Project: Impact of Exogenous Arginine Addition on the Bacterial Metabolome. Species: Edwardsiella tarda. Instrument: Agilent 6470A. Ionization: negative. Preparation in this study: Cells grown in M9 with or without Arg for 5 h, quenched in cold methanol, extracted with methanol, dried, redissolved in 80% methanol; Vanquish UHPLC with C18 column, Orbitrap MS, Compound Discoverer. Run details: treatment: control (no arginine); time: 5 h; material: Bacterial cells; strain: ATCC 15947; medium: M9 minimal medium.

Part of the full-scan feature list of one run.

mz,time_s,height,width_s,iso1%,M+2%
369.1776,330,1.0e6,5,-,-
229.1189,330,1.0e6,4,-,-
316.1662,330,1.0e6,4,-,-
366.1643,330,9.6e5,4,-,-
273.1455,330,9.6e5,4,-,-
589.2626,330,7.7e5,3,-,-
221.0450,331,2.4e6,4,-,-
631.3480,331,2.4e6,4,35,-
615.3361,331,2.1e6,5,36,-
971.4821,331,1.3e6,4,-,-
212.0533,331,1.2e6,5,-,-
327.1211,331,9.4e5,5,-,-
442.1620,331,7.6e5,3,-,-
411.2609,331,2.9e6,4,24,-
506.7464,331,1.9e6,4,58,-
772.3861,331,1.4e6,7,-,-
272.9803,331,1.3e6,24,-,-
486.2355,331,1.3e6,3,42,-
447.2243,331,1.0e6,4,-,-
401.2038,331,8.0e5,7,-,-
326.1718,331,7.8e5,5,-,-
629.3147,331,7.1e5,5,-,-
159.0652,332,4.7e6,4,-,-
194.0451,332,4.3e6,4,-,-
417.1775,332,1.2e6,5,-,-
472.2410,332,9.9e5,9,46,-
115.0388,332,9.6e5,8,-,-
294.9513,332,9.2e5,5,-,-
329.1364,332,7.9e5,2,-,-
360.1929,332,7.1e5,2,-,-
365.1383,332,5.4e6,4,13,-
355.1097,332,4.8e6,4,12,32
530.2831,332,4.7e6,4,24,-
461.1670,332,4.5e6,5,23,-
449.1954,332,3.2e6,4,17,-
277.1553,332,2.8e6,4,-,-
989.4609,332,2.7e6,4,52,-
901.4297,332,2.6e6,4,47,-
212.9967,332,2.6e6,41,-,-
487.1444,332,2.2e6,4,-,-
397.2450,332,2.1e6,10,-,-
131.0363,332,2.1e6,4,-,-
427.2555,332,1.7e6,5,-,-
1014.5038,332,1.6e6,4,62,-
443.2509,332,1.6e6,5,-,-
600.3367,332,1.5e6,7,-,-
359.1249,332,1.4e6,4,-,-
132.0442,332,1.3e6,4,-,-
464.2066,332,1.3e6,3,-,-
143.0701,332,1.3e6,5,-,-
682.3786,332,1.3e6,4,-,-
972.4695,332,1.2e6,3,43,-
215.0916,332,7.4e5,5,-,-
146.0810,332,7.3e5,2,-,-
673.3035,332,7.2e5,4,-,-
378.1667,333,5.3e6,4,20,-
614.3519,333,3.7e6,4,-,-
328.2238,333,3.4e6,5,18,-
618.2965,333,2.2e6,4,32,-
503.2873,333,1.9e6,4,-,-
451.0844,333,1.5e6,4,-,-
868.4395,333,1.5e6,4,95,-
311.9572,333,1.4e6,4,-,-
743.3583,333,1.2e6,5,-,-
195.0069,333,1.2e6,25,-,-
1117.5179,333,1.1e6,4,-,-
587.3050,333,1.0e6,7,-,-
1060.4959,333,1.0e6,4,-,-
468.2821,333,9.3e5,9,-,-
400.1496,333,9.0e5,4,-,-
456.2832,333,8.4e5,10,-,-
558.2547,333,8.3e5,2,-,-
999.9950,333,7.5e5,3,-,-
459.2093,333,7.4e5,4,-,-
429.2348,334,2.9e6,5,25,-
498.2930,334,2.0e6,5,-,-
385.2452,334,1.9e6,4,-,-
371.2295,334,1.9e6,7,-,-
391.1256,334,1.6e6,4,-,-
147.0439,334,1.5e6,5,-,-
297.9776,334,1.4e6,4,-,-
299.0782,334,1.1e6,4,-,-
220.9541,334,1.1e6,3,-,-
524.3081,334,9.8e5,5,-,-
691.3542,334,9.0e5,3,-,-
189.0167,334,8.1e5,7,-,-
740.3801,334,8.0e5,3,-,-
244.0279,334,7.5e5,3,-,-
372.2136,334,4.4e6,7,19,-
217.0711,334,3.5e6,5,-,-
142.9914,334,2.6e6,31,-,-
465.1445,334,1.4e6,4,-,-
200.9972,334,1.2e6,61,-,-
343.1159,334,1.2e6,5,-,-
836.3797,334,1.2e6,4,-,-
384.1426,335,3.8e6,6,-,-
489.2715,335,2.2e6,4,34,-
185.0268,335,1.7e6,6,-,-
175.0391,335,1.6e6,5,-,-
313.0312,335,1.3e6,31,-,-
558.2778,335,1.2e6,5,-,-
259.0132,335,1.1e6,6,-,-
215.0128,335,9.6e5,43,-,-
408.2111,335,8.8e5,3,-,-
463.2196,335,7.7e5,5,-,-
583.3096,335,7.6e5,3,-,-
153.0183,335,7.1e5,2,-,-
454.2667,335,5.5e6,8,22,-
368.1475,335,4.1e6,7,16,-
508.2381,335,2.8e6,4,-,-
357.2140,335,2.8e6,5,-,-
516.2668,335,2.7e6,4,23,-
265.0302,335,2.1e6,9,-,-
218.0486,335,2.0e6,4,-,-
610.3572,335,1.9e6,4,-,-
344.2185,335,1.9e6,6,-,-
306.0038,335,1.8e6,5,-,-
544.2625,335,1.6e6,5,-,-
468.2457,335,1.5e6,4,-,-
300.1924,335,1.4e6,5,-,-
319.9830,335,1.4e6,7,-,-
241.1188,335,1.3e6,7,-,-
251.0144,335,1.2e6,26,-,-
287.0783,335,1.2e6,7,-,-
546.2773,335,1.2e6,4,-,-
445.2096,335,1.0e6,4,-,-
785.3612,335,9.2e5,3,-,-
528.3029,335,8.7e5,10,-,-
514.2874,335,8.6e5,5,-,-
586.3068,335,8.3e5,2,-,-
557.3301,335,7.9e5,4,-,-
451.2177,335,7.5e5,5,-,-
281.1003,336,4.6e6,4,-,-
722.3376,336,4.4e6,4,40,-
255.0520,336,3.5e6,5,-,-
657.3469,336,2.6e6,4,33,-
285.0911,336,1.7e6,4,-,-
1071.5351,336,1.6e6,5,48,-
417.1412,336,1.4e6,7,-,-
330.2029,336,1.3e6,5,-,-
101.0595,336,1.3e6,4,-,-
187.0134,336,1.1e6,5,-,-
224.0558,336,1.0e6,3,-,-
436.1721,336,1.0e6,3,-,-
292.9887,336,8.6e5,14,-,-
502.2880,336,8.0e5,4,-,-
535.2607,336,8.0e5,4,-,-
273.0377,336,8.0e5,6,-,-
251.0557,337,4.9e6,5,13,-
315.0848,337,3.1e6,4,-,-
186.9815,337,1.7e6,19,-,-
1000.4976,337,1.7e6,4,40,-
273.0879,337,1.3e6,4,-,-
425.2765,337,1.2e6,6,-,-
557.2935,337,9.1e5,7,-,-
188.9970,337,2.6e6,29,-,-
233.0035,337,2.0e6,44,-,-
151.0390,337,2.0e6,4,-,-
113.0595,337,1.8e6,4,-,-
254.1006,337,1.4e6,4,-,-
171.0062,337,1.1e6,41,-,-
445.2298,337,1.0e6,5,-,-
158.9862,337,8.9e5,34,-,-
349.0688,337,8.6e5,3,-,-
203.0125,337,8.5e5,34,-,-
314.2083,337,8.2e5,4,-,-
285.0628,337,7.8e5,2,-,-
540.7522,337,7.2e5,2,-,-
167.0340,338,6.2e6,4,-,-
250.9945,338,4.0e6,13,-,-
225.0071,338,3.8e6,5,-,-
576.2708,338,3.1e6,5,56,-
355.1164,338,3.0e6,5,-,-
406.1978,338,2.9e6,4,24,-
469.2662,338,2.8e6,4,25,-
1153.5518,338,2.7e6,4,57,25
331.0208,338,2.6e6,48,-,-
270.0981,338,2.0e6,5,-,-
1082.5148,338,1.9e6,4,58,-
302.1241,338,1.7e6,6,-,-
536.1820,338,1.3e6,3,-,-
362.9515,338,1.3e6,5,-,-
399.2610,338,1.1e6,8,-,-
207.0120,338,1.0e6,4,-,-
222.0766,338,9.9e5,4,-,-
477.2344,338,9.8e5,4,-,-
119.0489,338,9.1e5,3,-,-
171.1016,338,9.1e5,5,-,-
500.3087,338,8.8e5,8,-,-
339.9880,338,8.3e5,5,-,-
342.2394,338,5.4e6,6,17,-
415.2195,338,5.4e6,5,20,-
299.0155,338,3.4e6,24,-,-
154.0135,338,1.4e6,7,-,-
374.2081,338,1.2e6,7,-,-
159.0063,338,1.2e6,23,-,-
171.0652,338,9.6e5,7,-,-
162.0220,338,9.4e5,3,-,-
378.2032,338,8.8e5,4,-,-
182.0449,338,8.7e5,4,-,-
